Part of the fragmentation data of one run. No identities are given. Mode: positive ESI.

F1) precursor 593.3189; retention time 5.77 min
strong (>30%): 180.0978 303.1632
medium (5-30%): 124.0727 181.1013 304.1665 343.1574 344.1640 468.2381
weak (<5%): 345.1672 469.2416

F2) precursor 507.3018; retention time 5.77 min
strong (>30%): 109.0986 119.0832 121.0981 133.0990 145.0974 147.1136 159.1127 161.1283 175.1449 177.1593 187.1440 189.1591 201.1580 205.1543
medium (5-30%): 93.0681 95.0842 97.0621 105.0676 107.0827 123.0764 123.1139 131.0814 135.1137 149.1289 163.1428 173.1282 178.1639 190.1632 203.1755 209.0750 215.1734 219.1698 229.1897 283.2357 409.3368 507.2978

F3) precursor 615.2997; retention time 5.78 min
strong (>30%): 202.0798 313.1448 325.1446 615.2985
medium (5-30%): 146.0539 314.1483 326.1483 490.2204
weak (<5%): 123.0386 123.0761 180.0974 181.0790 190.0789 195.0943 197.0718 203.0816 255.1151 281.1557 303.1602 315.1488 367.1573 491.2215

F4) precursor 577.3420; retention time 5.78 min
strong (>30%): 505.3232 577.3422
medium (5-30%): 506.3254
weak (<5%): 123.0389 123.0773 133.0809 137.0544 137.0947 180.0988 181.0788 193.0778 195.0955 197.0748 197.1107 209.0733 223.0893 237.1078 253.1364 255.1129 271.1051 295.1374 309.1676 329.1504 333.1569 507.3314 575.3124

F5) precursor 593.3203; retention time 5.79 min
strong (>30%): 180.0982 303.1636
medium (5-30%): 124.0733 181.1017 304.1672 343.1581 344.1646 468.2387
weak (<5%): 470.2540

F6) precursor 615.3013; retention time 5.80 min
strong (>30%): 202.0797 313.1454 325.1455
medium (5-30%): 146.0549 180.0988 203.0816 314.1483 315.1597 326.1491 327.1603 615.3008
weak (<5%): 123.0404 137.0551 148.0708 181.0812 183.0601 188.0624 190.0819 195.0943 197.0740 209.0777 211.0903 223.0895 237.1066 251.1178 253.0997 281.1559 295.1423 316.1650 329.1443 341.1464 490.2202 492.2343 613.2891

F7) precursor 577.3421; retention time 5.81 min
strong (>30%): 505.3256 577.3422
medium (5-30%): 506.3289
weak (<5%): 89.0586 97.0651 99.0434 102.0640 109.0983 113.0589 115.0742 123.0395 123.0765 137.0535 139.0730 149.0925 151.0705 177.0870 179.0655 179.1010 181.0800 183.0584 197.0716 209.0753 211.0892 235.1250 237.1024 253.1308 267.1169 269.1304 271.1060 329.1529 339.1691 379.1775 447.2772 507.3362 575.3192

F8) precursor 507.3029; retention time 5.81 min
strong (>30%): 133.0986 145.0978 147.1141 159.1134 161.1281 175.1440 189.1593 201.1594 205.1553
medium (5-30%): 95.0833 97.0655 105.0675 107.0840 109.0995 119.0831 121.1000 123.0400 125.0938 131.0827 135.1139 149.1310 163.1422 173.1270 177.1596 180.0971 187.1442 193.1555 203.1738 209.0760 215.1760 217.1904 219.1711 229.1953 231.1689 267.1116 409.3431

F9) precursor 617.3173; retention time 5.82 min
strong (>30%): 202.0798 313.1463 325.1454
medium (5-30%): 146.0544 203.0836 281.1555 314.1489 315.1611 326.1480 327.1581 490.2235 539.9944 615.3005 617.3171
weak (<5%): 148.0708 180.0986 190.0772 209.0748 316.1664 367.1553 393.9637 477.9812 491.2221 492.2374 558.0074

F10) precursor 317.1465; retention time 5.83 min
strong (>30%): 180.0980 204.0287 222.0397
medium (5-30%): 97.0636 101.0607 109.1000 120.0799 121.0877 121.0975 124.0741 133.1034 137.0919 138.0879 149.0573 181.1010 203.0998 206.0441 224.0553 240.0501 242.0655 258.0576
weak (<5%): 85.0646 111.0789 115.0508 123.0771 126.0926 135.0734 136.1093 147.1156 162.0888 166.0822 177.0369 214.0732 241.0502 254.0627 256.2603

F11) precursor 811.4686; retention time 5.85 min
strong (>30%): 175.0569
medium (5-30%): 85.0269 97.0267 115.0379 127.0370 157.0468 176.0599 337.1087
weak (<5%): 123.0402 145.0463 158.0498 181.0802 197.0759

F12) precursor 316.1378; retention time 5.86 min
strong (>30%): 180.0987
medium (5-30%): 93.0669 97.0645 107.0823 111.0780 115.0732 119.0821 120.0810 121.0621 121.0986 123.0779 124.0746 134.0928 135.1132 137.0944 138.0906 149.0568 160.0427 162.0888 165.0886 167.0915 183.0566 204.0289 206.0447 214.0698 218.0453 222.0405 223.0359 224.0558 240.0488 242.0681 258.0612 261.1434

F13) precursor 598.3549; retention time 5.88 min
strong (>30%): 180.0990
medium (5-30%): 181.1022 303.1653
weak (<5%): 304.1682 305.1796 470.2574

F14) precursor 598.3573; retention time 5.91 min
strong (>30%): 180.0993
medium (5-30%): 181.1023 303.1653 304.1710
weak (<5%): 123.0398 124.0747 305.1798 345.1747 470.2558

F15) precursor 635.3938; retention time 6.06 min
strong (>30%): 635.3940
medium (5-30%): 563.3746 564.3771
weak (<5%): 95.0867 97.0643 111.0811 123.0406 123.0808 137.0576 179.0669 179.1068 181.0811 193.0834 195.0974 197.0769 209.0777 227.1238 255.1188 267.1216 269.1334 281.1316 295.1512 297.1273 301.1500 323.1428 329.1554 335.2170 337.1672 339.1446 345.1456 349.1918 353.1560 369.1892 565.3793 633.3320 633.4029

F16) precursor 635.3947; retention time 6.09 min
strong (>30%): 635.3939
medium (5-30%): 563.3728 564.3763
weak (<5%): 95.0865 97.0635 113.0604 123.0406 123.0809 131.0706 137.0563 169.0855 177.0867 179.0667 181.0842 195.0985 197.0766 209.0766 211.0926 223.0916 235.1300 239.1246 251.1254 253.1399 255.1205 267.1183 283.1139 291.1924 295.1540 297.1288 311.1412 329.1555 335.1459 335.1852 505.3274 565.3810 633.3334

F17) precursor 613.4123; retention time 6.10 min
strong (>30%): 123.0409 131.0704 142.9387 237.1101
medium (5-30%): 97.0657 103.0756 123.0806 137.0572 163.0704 165.0886 179.1021 181.0842 183.0611 195.0976 197.0802 209.0775 211.0916 223.0952 235.1280 249.1073 251.0887 253.1032 255.1184 265.1363 267.1147 293.1334 295.1485 297.1344 307.1495 323.1456 329.1542 339.1375 351.1756 367.1759 611.2995 611.3459

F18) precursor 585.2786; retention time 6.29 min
strong (>30%): 253.1339 345.1442
medium (5-30%): 121.0630 123.0430 137.0619 137.0971 142.9404 169.0850 180.1035 181.0853 183.0628 193.1180 195.1014 197.0790 209.0792 211.0926 223.0957 237.1114 238.1167 251.0925 251.1258 254.1428 255.1225 267.1253 271.1153 293.1425 295.1155 295.1585 307.1570 311.1424 313.1649 323.1493 329.1574 341.1588 464.2184 583.2709

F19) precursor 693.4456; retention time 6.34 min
strong (>30%): 693.4440
medium (5-30%): 621.4240 622.4294
weak (<5%): 97.0640 123.0428 123.0826 125.0619 137.0569 137.0959 153.0909 163.0743 177.0886 181.0879 193.0838 195.1028 197.0807 209.0808 221.1115 237.1095 249.1186 251.1266 253.1460 271.1187 311.1511 329.1566 333.1424 335.2236 353.1896 357.1613 369.1911 381.1860 385.1851 397.1908 411.2455 623.4327 691.3219

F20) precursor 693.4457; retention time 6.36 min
strong (>30%): 693.4449
medium (5-30%): 621.4211
weak (<5%): 97.0668 113.0650 115.0767 123.0435 123.0808 137.0602 139.0075 139.0756 153.0546 157.0193 165.0529 181.0858 197.0807 209.0785 211.0940 237.1115 255.1202 267.1227 271.1181 295.1526 307.1548 311.1526 329.1610 339.1454 353.1624 359.1745 369.1953 387.2005 403.2012 409.1870 431.1950 622.4272 623.4269 691.3937

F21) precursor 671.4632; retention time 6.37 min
strong (>30%): 131.0721 137.0579
medium (5-30%): 103.0764 115.0765 117.0913 123.0435 123.0839 132.0744 137.0968 163.0745 179.0696 181.0870 183.0659 189.1140 191.0681 195.0999 197.0813 209.0784 223.0966 237.1190 239.0914 251.1304 253.1068 255.1202 267.1187 271.1154 281.1363 295.1550 311.1520 323.1566 325.1637 365.1988 367.1740 369.1939 381.1910 409.2231

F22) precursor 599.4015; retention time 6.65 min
strong (>30%): 599.4017
medium (5-30%): 97.0661 123.0446 123.0827 135.0822 137.0597 181.0862 193.0850 195.1055 197.0838 209.0835 211.0959 221.1193 223.0981 237.1151 239.1332 251.1288 255.1256 281.1425 283.1236 293.1385 295.1179 295.1562 309.1352 311.1501 329.1620 341.1658 353.1628 596.3546 597.3361
weak (<5%): 139.0760 235.1344 239.0965 263.1275 279.1246 337.2374

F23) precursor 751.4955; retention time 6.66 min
strong (>30%): 751.4960
medium (5-30%): 173.0241 399.3702 679.4731
weak (<5%): 97.0680 98.9868 101.0627 113.0644 121.1045 123.0445 123.0830 131.0724 137.0597 139.0775 175.0296 179.1108 181.0862 211.0974 223.0991 237.1148 255.1280 267.1278 271.1201 295.1550 329.1617 353.1658 381.3628 382.3608 385.1866 400.3715 419.2320 435.2092 439.2071 443.2352 680.4771 749.3964

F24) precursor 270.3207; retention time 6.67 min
strong (>30%): 186.2254 270.3210
weak (<5%): 100.1144 102.1295 103.1329 107.0907 109.0667 109.1024 121.1048 123.0834 139.0807 149.0968 184.2086 187.2292 211.0947

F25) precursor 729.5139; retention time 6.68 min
strong (>30%): 123.0446 131.0727
medium (5-30%): 103.0765 117.0936 123.0838 137.0602 169.0913 179.0714 181.0854 183.0666 193.0863 195.1043 197.0820 209.0814 211.0959 223.1011 235.1361 237.1145 253.1127 255.1259 283.1219 293.1443 295.1626 295.2290 311.1535 329.1743 341.1667 355.1829 367.1824 369.1981 383.2169 385.1906 403.2050 413.1835 427.2430 727.3964

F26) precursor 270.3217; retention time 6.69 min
strong (>30%): 186.2253 270.3212
weak (<5%): 85.1033 97.0673 102.1303 107.0879 121.1032 123.0843 135.1199 139.0092 147.1201 184.2087 185.2124 187.2298

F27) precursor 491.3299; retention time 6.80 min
strong (>30%): 95.0877 107.0892 109.1041 119.0884 121.1037 133.1046 135.1205 147.1199 149.1373 159.1196 161.1349 175.1527 189.1682 203.1844 393.3593
medium (5-30%): 105.0738 123.0448 123.0842 123.1196 137.0609 145.1041 163.1504 176.1556 177.1661 187.1530 191.1831 197.0826 201.1684 209.0830 217.1998 229.1998 283.2483 284.2554 489.2882 489.3474 491.3285

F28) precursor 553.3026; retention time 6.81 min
strong (>30%): 142.9421
medium (5-30%): 97.0676 113.0635 123.0444 123.0823 137.0600 144.9376 153.0942 164.0837 179.0744 179.1076 181.0891 193.0871 195.1029 197.0840 209.0824 211.0973 223.1025 237.1146 251.0946 251.1303 253.1109 255.1261 267.1259 279.1278 291.1267 293.1395 293.1796 295.1194 295.1567 307.1584 309.1458 309.1742 311.1531 323.1549 551.2678

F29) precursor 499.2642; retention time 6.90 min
strong (>30%): 123.0451 123.0835 184.0787 255.1276
medium (5-30%): 97.0687 109.0670 115.0791 121.0663 121.1042 124.0870 137.0617 139.0787 177.0947 179.0740 179.1087 181.0912 183.0684 193.0870 195.1050 197.0852 203.1404 209.0805 221.1205 223.1008 224.1029 235.1365 237.1168 251.1345 253.1098 265.1110 267.1299 271.1245 281.1077 281.1440 295.1584 297.1396

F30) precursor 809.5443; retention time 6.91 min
strong (>30%): 809.5435
weak (<5%): 97.0681 99.0475 113.0614 115.0778 123.0449 123.0841 137.0613 169.0912 179.0737 181.0867 183.0717 195.1047 197.0835 209.0851 211.0993 221.1220 223.1001 237.1154 253.1071 255.1307 267.1245 283.1246 295.1563 309.1786 311.1503 323.1549 329.1650 381.1949 415.2050 419.1917 449.2247 737.5174 738.5300 806.0246 807.4250

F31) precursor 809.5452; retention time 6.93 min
strong (>30%): 809.5448
medium (5-30%): 737.5271
weak (<5%): 97.0674 123.0447 123.0845 137.0616 155.0710 179.0733 181.0887 195.1096 197.0820 209.0817 211.0992 223.1032 235.1378 251.1311 253.1107 255.1248 269.1455 281.1446 295.1592 309.1334 311.1559 325.1743 329.1642 345.1636 351.1887 357.1585 371.1747 415.2073 455.2339 459.2260 477.2522 505.2509 738.5267 807.4056

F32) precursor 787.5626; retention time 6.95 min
strong (>30%): 123.0449 131.0736 137.0623
medium (5-30%): 97.0666 103.0793 123.0837 132.0774 165.0934 179.1041 181.0889 193.0906 195.1050 197.0858 207.1020 209.0840 221.1185 223.1014 235.1404 237.1128 239.1315 251.1303 255.1271 267.1296 269.1451 295.1620 341.1719 342.1673 351.1818 385.1898 397.1926 399.2128 409.1920 413.1927 415.2039 425.2226 457.2188

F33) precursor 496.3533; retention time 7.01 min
strong (>30%): 184.0785
medium (5-30%): 86.0989 104.1096 123.0463 125.0042 496.3516
weak (<5%): 121.0663 137.0605 139.0799 165.0972 179.1111 185.0822 193.0888 209.0806 223.1004 237.1171 251.1324 258.1166 265.1111 267.1304 277.1465 295.1585 313.2843 478.3458 479.3469

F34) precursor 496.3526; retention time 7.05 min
strong (>30%): 184.0784
medium (5-30%): 86.0995 95.0882 97.0657 99.0468 104.1095 109.0687 109.1039 123.0451 123.0829 135.0838 137.0611 153.0568 159.1210 165.0926 177.0940 179.0723 179.1108 181.0867 193.0896 195.1054 197.0848 209.0838 211.1014 223.0988 235.1385 249.1131 251.0976 251.1338 253.1107 255.1248 411.3382 412.3420 421.3141 439.3271 440.3307

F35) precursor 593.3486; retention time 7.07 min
strong (>30%): 180.1069 301.1630
medium (5-30%): 302.1664 591.3845
weak (<5%): 123.0447 181.1097 303.1749

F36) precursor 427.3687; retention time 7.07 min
strong (>30%): 95.0885 105.0735 107.0894 109.1044 119.0890 121.1043 133.1055 135.1202 145.1060 147.1208 149.1371 159.1209 161.1376 163.1525 173.1364 175.1528 177.1667 187.1532 189.1690 193.1642 201.1696 203.1843 205.1645 215.1838 233.1950
medium (5-30%): 97.0679 123.0452 176.1562 191.1857 202.1728 219.1798 229.2000 237.1172 243.2185 283.2508 409.3572

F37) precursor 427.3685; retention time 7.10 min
strong (>30%): 95.0884 105.0734 107.0880 109.1042 119.0889 121.1045 133.1051 135.1203 145.1048 147.1206 149.1364 159.1211 161.1372 163.1524 173.1374 175.1531 177.1684 187.1530 189.1691 193.1639 201.1692 205.1642 215.1844
medium (5-30%): 81.0722 93.0732 97.0674 123.1202 131.0897 176.1569 190.1713 202.1732 203.1847 207.1808 219.1802 233.1968 409.3587

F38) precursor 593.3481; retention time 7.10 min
strong (>30%): 180.1067 301.1625
medium (5-30%): 302.1664 303.1771 466.2464
weak (<5%): 181.1106 304.1801

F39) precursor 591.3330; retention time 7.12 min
strong (>30%): 180.1066 301.1627
medium (5-30%): 302.1665 303.1777 466.2459
weak (<5%): 181.1102 299.1470 304.1817 467.2479

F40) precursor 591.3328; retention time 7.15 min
strong (>30%): 180.1069 301.1628
medium (5-30%): 302.1665 303.1776 466.2450
weak (<5%): 181.1106 299.1471 304.1814 467.2489

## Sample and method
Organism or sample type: Homo sapiens
MS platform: maXis
Study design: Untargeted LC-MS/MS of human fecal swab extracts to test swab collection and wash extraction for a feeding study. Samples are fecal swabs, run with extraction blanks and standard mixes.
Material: feces (swab extract)
Extract: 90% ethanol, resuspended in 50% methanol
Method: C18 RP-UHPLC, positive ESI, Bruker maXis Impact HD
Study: feeding study
